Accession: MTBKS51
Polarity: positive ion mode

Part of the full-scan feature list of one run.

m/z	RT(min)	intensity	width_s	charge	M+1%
485.381	13.79	2.8e1	5	-	-
484.391	13.80	5.9e1	5	-	-
616.473	13.80	3.3e1	11	-	-
145.956	13.80	3.1e1	18	-	-
452.399	13.81	4.1e1	4	-	-
659.527	13.82	4.5e1	7	-	-
115.967	13.82	3.8e1	5	-	-
659.515	13.83	3.9e1	7	1	59
396.338	13.84	3.9e1	9	-	-
158.001	13.84	3.2e1	6	-	-
746.568	13.85	9.9e1	34	1	50
410.355	13.85	5.7e1	7	-	-
440.365	13.85	5.3e1	7	-	-
102.508	13.86	5.2e1	161	-	-
572.435	13.86	3.8e1	6	-	-
528.414	13.87	6.3e1	19	-	-
835.613	13.87	3.8e1	5	-	-
476.420	13.87	2.9e1	4	-	-
165.991	13.88	3.4e1	3	-	-
153.953	13.88	3.2e1	4	-	-
498.399	13.88	3.3e1	4	-	-
468.397	13.89	5.3e1	4	-	-
512.415	13.89	4.8e1	17	-	-
182.963	13.90	9.2e1	24	-	-
790.594	13.90	8.1e1	35	-	-
151.952	13.90	4.0e1	11	-	-
751.515	13.90	3.0e1	12	-	-
335.281	13.91	3.2e1	5	-	-
703.541	13.92	5.2e1	23	-	-
154.970	13.92	3.6e1	11	-	-
186.979	13.93	6.4e1	3	-	-
571.469	13.93	4.4e1	3	-	-
454.379	13.93	6.7e1	21	-	-
140.999	13.93	5.4e1	3	-	-
747.573	13.93	4.4e1	8	-	-
165.986	13.93	3.4e1	4	-	-
156.989	13.93	2.7e1	9	-	-
484.386	13.94	7.7e1	28	-	-
498.406	13.94	4.5e1	3	-	-
145.955	13.94	3.1e1	9	-	-
158.005	13.94	3.0e1	16	-	-
527.435	13.95	3.8e1	8	-	-
509.410	13.96	3.1e1	7	-	-
380.330	13.96	3.0e1	14	-	-
542.430	13.96	2.9e1	2	-	-
450.413	13.98	4.6e1	9	-	-
436.392	13.98	4.5e1	23	-	-
151.951	13.98	3.0e1	3	-	-
672.539	13.98	2.8e1	11	-	-
466.430	13.99	3.6e1	5	-	-
465.407	13.99	3.6e1	8	-	-
702.542	13.99	1.1e2	49	-	-
448.386	13.99	3.8e1	6	-	-
791.595	13.99	3.4e1	11	-	-
379.310	13.99	3.4e1	5	-	-
443.334	13.99	3.2e1	8	-	-
396.336	14.00	3.9e1	10	-	-
716.557	14.00	3.4e1	39	-	-
424.382	14.01	6.3e1	6	-	-
468.387	14.01	4.5e1	5	-	-
153.954	14.01	3.9e1	29	-	-
476.424	14.01	3.7e1	5	-	-
616.474	14.01	3.3e1	3	-	-
151.953	14.03	4.1e1	28	-	-
366.324	14.03	3.7e1	10	-	-
628.508	14.03	2.9e1	7	-	-
529.428	14.03	2.8e1	3	-	-
115.968	14.04	4.3e1	6	-	-
702.535	14.05	9.7e1	4	-	-
450.405	14.05	4.8e1	14	-	-
475.414	14.06	4.0e1	2	-	-
165.990	14.06	3.6e1	9	-	-
445.324	14.07	3.1e1	4	-	-
496.420	14.08	5.6e1	3	-	-
149.957	14.08	5.4e1	5	-	-
571.461	14.08	4.9e1	10	-	-
498.407	14.08	4.6e1	5	-	-
158.965	14.09	3.8e1	5	-	-
540.450	14.10	4.5e1	12	-	-
527.430	14.10	4.0e1	7	-	-
151.951	14.11	3.7e1	6	-	-
145.957	14.11	2.8e1	12	-	-
747.580	14.11	3.9e1	4	-	-
223.992	14.12	5.7e1	3	-	-
615.495	14.12	5.3e1	21	-	-
572.447	14.12	5.3e1	21	-	-
380.330	14.12	3.4e1	6	-	-
553.440	14.12	3.0e1	13	-	-
422.379	14.13	4.3e1	4	-	-
464.425	14.13	3.9e1	3	-	-
600.476	14.13	3.1e1	11	-	-
482.405	14.14	8.6e1	11	-	-
468.390	14.14	4.2e1	10	-	-
103.506	14.14	2.9e1	13	-	-
154.965	14.14	2.8e1	5	-	-
410.362	14.15	6.7e1	5	-	-
366.323	14.15	4.6e1	7	-	-
149.025	14.15	3.3e1	35	-	-
660.505	14.15	3.2e1	10	-	-
454.379	14.16	5.4e1	7	-	-
747.568	14.16	3.9e1	18	-	-
396.341	14.16	3.4e1	5	-	-
483.404	14.17	3.6e1	6	-	-
584.474	14.17	3.4e1	4	-	-
600.467	14.17	2.7e1	5	-	-
356.392	14.18	5.6e1	3	-	-
243.886	14.18	4.8e1	7	-	-
464.428	14.18	4.7e1	4	-	-
335.278	14.18	4.3e1	17	-	-
141.984	14.19	8.2e1	9	-	-
528.418	14.19	6.5e1	27	-	-
462.411	14.19	4.4e1	26	-	-
154.972	14.19	2.8e1	6	-	-
411.367	14.19	2.8e1	7	-	-
340.360	14.20	2.9e1	8	-	-
356.387	14.21	5.1e1	10	-	-
424.375	14.22	6.1e1	11	-	-
445.321	14.22	2.8e1	5	-	-
101.508	14.22	2.8e1	5	-	-
438.394	14.23	9.5e1	27	-	-
659.513	14.23	4.9e1	8	-	-
450.413	14.23	4.7e1	7	-	-
412.390	14.23	2.8e1	9	-	-
678.252	14.23	5.7e1	7	1	32
672.522	14.23	3.5e1	11	-	-
174.959	14.23	2.9e1	22	-	-
661.231	14.24	1.1e2	12	1	45
112.519	14.24	5.4e1	56	-	-
223.993	14.24	5.3e1	5	-	-
483.410	14.24	3.5e1	5	-	-
409.360	14.24	2.9e1	5	-	-
476.424	14.25	4.6e1	10	-	-
443.335	14.25	4.3e1	16	1	40
678.264	14.26	5.0e1	7	1	37
542.425	14.26	3.9e1	5	-	-
616.473	14.28	3.4e1	12	-	-
379.311	14.28	3.4e1	5	-	-
421.345	14.28	3.2e1	5	-	-
440.365	14.29	7.2e1	5	-	-
760.581	14.29	3.0e1	3	-	-
158.970	14.29	3.0e1	3	-	-
659.525	14.30	5.0e1	5	-	-
703.553	14.30	3.8e1	3	-	-
396.339	14.30	3.8e1	9	-	-
487.364	14.30	3.6e1	8	-	-
747.582	14.30	3.0e1	6	-	-
598.468	14.30	3.0e1	7	-	-
438.389	14.31	1.1e2	10	-	-
615.487	14.31	5.0e1	11	-	-
478.445	14.31	3.2e1	6	-	-
243.888	14.32	6.0e1	16	-	-
408.367	14.32	5.9e1	12	-	-
366.322	14.32	4.3e1	4	-	-
102.129	14.32	3.9e1	25	-	-
478.435	14.33	4.9e1	5	-	-
616.492	14.33	4.1e1	5	-	-
284.916	14.33	3.3e1	6	-	-
410.355	14.34	7.0e1	12	-	-
284.911	14.34	3.9e1	11	-	-
165.990	14.34	3.5e1	11	-	-
672.522	14.34	3.3e1	4	-	-
479.436	14.34	3.0e1	7	-	-
572.445	14.35	4.8e1	6	-	-
377.327	14.35	4.1e1	25	-	-
584.475	14.35	4.7e1	8	-	-
380.320	14.35	3.8e1	3	-	-
156.991	14.35	3.1e1	34	-	-
452.409	14.36	1.0e2	15	-	-
496.429	14.36	6.3e1	5	-	-
484.382	14.37	7.6e1	4	-	-
186.981	14.37	7.6e1	30	-	-
394.352	14.37	4.2e1	12	-	-
115.966	14.38	4.6e1	31	-	-
616.479	14.38	3.7e1	5	-	-
426.410	14.38	3.4e1	4	-	-
658.510	14.40	8.4e1	6	-	-
453.411	14.40	3.7e1	9	-	-
512.415	14.41	4.5e1	5	-	-
256.920	14.41	2.8e1	9	-	-
540.448	14.41	5.1e1	7	-	-
335.283	14.41	3.7e1	3	-	-
548.504	14.41	3.4e1	10	-	-
428.409	14.41	2.8e1	3	-	-
760.569	14.41	2.8e1	6	-	-
419.344	14.41	2.7e1	6	-	-
482.410	14.42	1.1e2	16	-	-
572.454	14.42	6.3e1	11	-	-
427.380	14.42	4.7e1	10	-	-
614.496	14.43	9.5e1	5	-	-
746.568	14.43	5.9e1	23	-	-
600.469	14.43	3.0e1	4	-	-
528.417	14.44	7.1e1	9	-	-
542.432	14.44	4.5e1	4	-	-
527.439	14.44	4.1e1	18	-	-
142.993	14.44	3.1e1	12	-	-
506.473	14.45	3.0e1	4	-	-
655.278	14.45	2.8e1	8	-	-
452.410	14.46	9.5e1	32	-	-
454.377	14.46	5.7e1	8	-	-
422.373	14.46	4.2e1	12	-	-
408.361	14.47	5.6e1	9	-	-
451.403	14.47	4.0e1	7	-	-
790.595	14.47	3.8e1	13	-	-
436.391	14.47	3.5e1	10	-	-
554.450	14.47	3.4e1	3	-	-
410.355	14.47	7.1e1	9	-	-
616.465	14.47	3.0e1	5	-	-
427.387	14.48	5.6e1	4	-	-
439.396	14.48	4.6e1	2	-	-
421.361	14.48	3.7e1	8	-	-
485.390	14.48	3.1e1	8	-	-
165.992	14.48	3.0e1	6	-	-
576.539	14.48	2.9e1	8	-	-
498.405	14.49	6.1e1	31	-	-
506.460	14.49	3.2e1	4	-	-
478.438	14.50	4.9e1	6	-	-
512.413	14.50	4.6e1	4	-	-
145.957	14.50	4.1e1	22	-	-
394.343	14.50	3.9e1	10	-	-
672.522	14.50	3.5e1	3	-	-
438.393	14.51	9.8e1	6	-	-
462.407	14.52	3.9e1	14	-	-
426.403	14.52	3.7e1	18	-	-
165.988	14.52	3.5e1	14	-	-
366.327	14.52	4.5e1	5	-	-
335.280	14.52	4.3e1	13	-	-
243.885	14.53	5.5e1	7	-	-
615.494	14.53	4.5e1	6	-	-
443.337	14.53	4.1e1	12	-	-
151.952	14.53	3.9e1	4	-	-
142.994	14.53	3.3e1	3	-	-
703.540	14.53	3.1e1	4	-	-
182.965	14.54	1.0e2	49	-	-
570.465	14.54	9.4e1	18	1	54
466.438	14.54	7.4e1	5	-	-
492.456	14.56	4.9e1	6	-	-
628.510	14.56	4.3e1	10	-	-
149.025	14.56	4.1e1	28	-	-
424.371	14.57	6.4e1	16	-	-
149.951	14.57	4.3e1	3	-	-
659.516	14.57	4.0e1	5	-	-
464.422	14.58	6.3e1	17	-	-
498.400	14.58	5.7e1	11	-	-
450.410	14.58	3.6e1	5	-	-
660.499	14.58	3.2e1	5	-	-
241.884	14.58	3.0e1	12	-	-
477.419	14.58	3.0e1	5	-	-
540.455	14.58	4.8e1	4	-	-
490.432	14.58	4.5e1	7	-	-
674.479	14.58	4.5e1	7	-	-
367.188	14.58	4.4e1	10	-	-
672.537	14.58	3.7e1	6	-	-
566.566	14.58	3.5e1	6	-	-
423.350	14.58	3.3e1	3	-	-
463.406	14.58	3.1e1	9	-	-
245.884	14.58	3.0e1	5	-	-
570.457	14.59	9.7e1	13	-	-
528.419	14.59	8.7e1	12	-	-
518.465	14.59	3.6e1	8	-	-
379.307	14.59	2.9e1	5	-	-
256.263	14.60	7.2e1	5	-	-
427.383	14.60	4.9e1	5	-	-
584.472	14.60	4.5e1	7	-	-
422.367	14.60	3.3e1	3	-	-
532.474	14.60	3.1e1	9	-	-
557.462	14.60	3.0e1	5	-	-
412.388	14.60	2.7e1	8	-	-
438.396	14.61	8.4e1	4	-	-
401.291	14.61	4.1e1	9	-	-
513.414	14.61	2.8e1	5	-	-
469.344	14.62	3.8e1	3	-	-
476.422	14.63	5.0e1	18	-	-
450.403	14.63	4.2e1	3	-	-
480.460	14.63	4.1e1	4	-	-
600.478	14.63	3.1e1	5	-	-
538.531	14.64	3.3e1	10	-	-
703.542	14.64	3.0e1	4	-	-
475.414	14.64	5.6e1	4	-	-
582.574	14.64	2.9e1	8	-	-
414.398	14.64	2.8e1	2	-	-
102.129	14.65	5.1e1	28	-	-
564.541	14.65	3.5e1	12	-	-
467.435	14.65	3.5e1	15	-	-
482.416	14.66	9.1e1	7	-	-
380.323	14.66	3.7e1	3	-	-
419.341	14.66	2.8e1	5	-	-
507.481	14.66	2.8e1	4	-	-
459.341	14.66	2.7e1	4	-	-
438.389	14.67	9.1e1	7	-	-
141.987	14.67	6.2e1	5	-	-
572.454	14.67	5.8e1	7	-	-
465.402	14.67	5.5e1	9	-	-
506.464	14.67	4.8e1	5	-	-
426.411	14.67	3.8e1	7	-	-
516.448	14.67	3.4e1	9	-	-
452.417	14.68	9.0e1	11	-	-
494.465	14.68	5.5e1	12	-	-
550.537	14.68	3.3e1	8	-	-
659.515	14.68	3.1e1	4	-	-
630.492	14.68	2.8e1	3	-	-
637.317	14.69	4.5e1	7	-	-
508.478	14.69	4.1e1	7	-	-
481.454	14.70	3.4e1	4	-	-
245.882	14.70	3.1e1	5	-	-
165.987	14.70	2.8e1	6	-	-
526.434	14.70	9.7e1	13	-	-
615.494	14.70	4.4e1	8	-	-
149.025	14.70	4.2e1	9	-	-
527.430	14.70	4.1e1	5	-	-
592.574	14.70	4.1e1	11	-	-
423.344	14.70	3.6e1	6	-	-
436.371	14.70	3.5e1	5	-	-
493.453	14.70	3.2e1	9	-	-
482.402	14.71	8.6e1	7	-	-
578.564	14.71	4.4e1	4	-	-
520.482	14.71	4.3e1	12	-	-
445.316	14.71	3.5e1	5	-	-
379.304	14.71	3.2e1	6	-	-
590.562	14.71	3.2e1	13	-	-
529.439	14.72	5.9e1	9	-	-
477.423	14.72	3.3e1	5	-	-
484.388	14.73	1.0e2	48	-	-
256.262	14.73	9.9e1	5	-	-
464.420	14.73	7.2e1	18	-	-
243.887	14.73	7.1e1	12	-	-
556.449	14.73	6.1e1	21	-	-
562.534	14.73	3.8e1	5	-	-
479.433	14.73	3.6e1	2	-	-
760.587	14.73	2.8e1	6	-	-
454.404	14.74	9.6e1	4	-	-
469.325	14.74	5.3e1	7	-	-
496.415	14.74	5.1e1	3	-	-
616.472	14.74	4.6e1	6	-	-
380.339	14.74	3.8e1	4	-	-
394.349	14.74	3.5e1	7	-	-
145.959	14.74	3.3e1	10	-	-
440.357	14.75	6.9e1	8	-	-
530.464	14.75	4.2e1	9	-	-
552.541	14.75	4.1e1	4	-	-
151.952	14.75	3.1e1	30	-	-
512.411	14.76	6.6e1	4	-	-
487.375	14.76	4.3e1	3	-	-
502.437	14.76	3.9e1	14	-	-
586.473	14.76	3.6e1	5	-	-
574.532	14.76	3.1e1	5	-	-
335.275	14.76	5.8e1	6	-	-
493.443	14.76	3.6e1	5	-	-
149.952	14.77	5.2e1	6	-	-
504.446	14.77	4.5e1	8	-	-
453.421	14.77	3.6e1	2	-	-
516.445	14.77	3.6e1	4	-	-
527.440	14.77	3.5e1	4	-	-
546.498	14.77	2.7e1	6	-	-
529.450	14.78	5.6e1	5	-	-
550.530	14.78	4.1e1	6	-	-
421.349	14.78	3.7e1	6	-	-
540.450	14.79	4.8e1	5	-	-
450.406	14.79	4.7e1	9	-	-
380.328	14.79	4.6e1	10	1	38
223.988	14.80	7.9e1	4	1	20
572.450	14.80	5.8e1	4	-	-
423.343	14.80	5.5e1	4	-	-
408.362	14.80	5.3e1	5	-	-
165.990	14.80	3.4e1	12	-	-
519.466	14.80	3.4e1	4	-	-
608.619	14.80	2.9e1	6	-	-
186.982	14.81	7.9e1	24	-	-
518.466	14.81	5.6e1	6	-	-
490.436	14.81	5.2e1	7	-	-
379.309	14.81	4.5e1	3	-	-
394.344	14.81	3.7e1	5	-	-
478.434	14.82	7.6e1	16	-	-
562.529	14.82	4.2e1	6	-	-
366.315	14.82	4.5e1	6	-	-
422.366	14.82	4.4e1	4	-	-
149.022	14.82	3.8e1	3	-	-
604.577	14.82	3.6e1	4	-	-
494.473	14.83	6.9e1	7	-	-
746.568	14.83	5.2e1	14	-	-
622.627	14.83	3.2e1	6	-	-
443.341	14.84	4.1e1	3	-	-
357.266	14.84	3.3e1	13	-	-
542.431	14.85	5.2e1	6	-	-
594.597	14.85	4.4e1	4	-	-
477.421	14.85	3.6e1	7	-	-
474.408	14.86	2.9e1	12	-	-
465.410	14.87	4.6e1	6	-	-
451.395	14.87	3.5e1	3	-	-
634.620	14.87	3.4e1	8	-	-
426.404	14.87	3.2e1	5	-	-
434.358	14.87	3.1e1	6	-	-
141.983	14.88	8.4e1	11	-	-
479.437	14.88	4.6e1	11	-	-
495.468	14.88	4.1e1	16	-	-
580.572	14.88	3.6e1	6	-	-
463.409	14.88	3.4e1	5	-	-
558.502	14.88	3.1e1	5	-	-
448.382	14.88	3.1e1	6	-	-
628.500	14.88	2.9e1	4	-	-
438.388	14.89	8.4e1	5	-	-
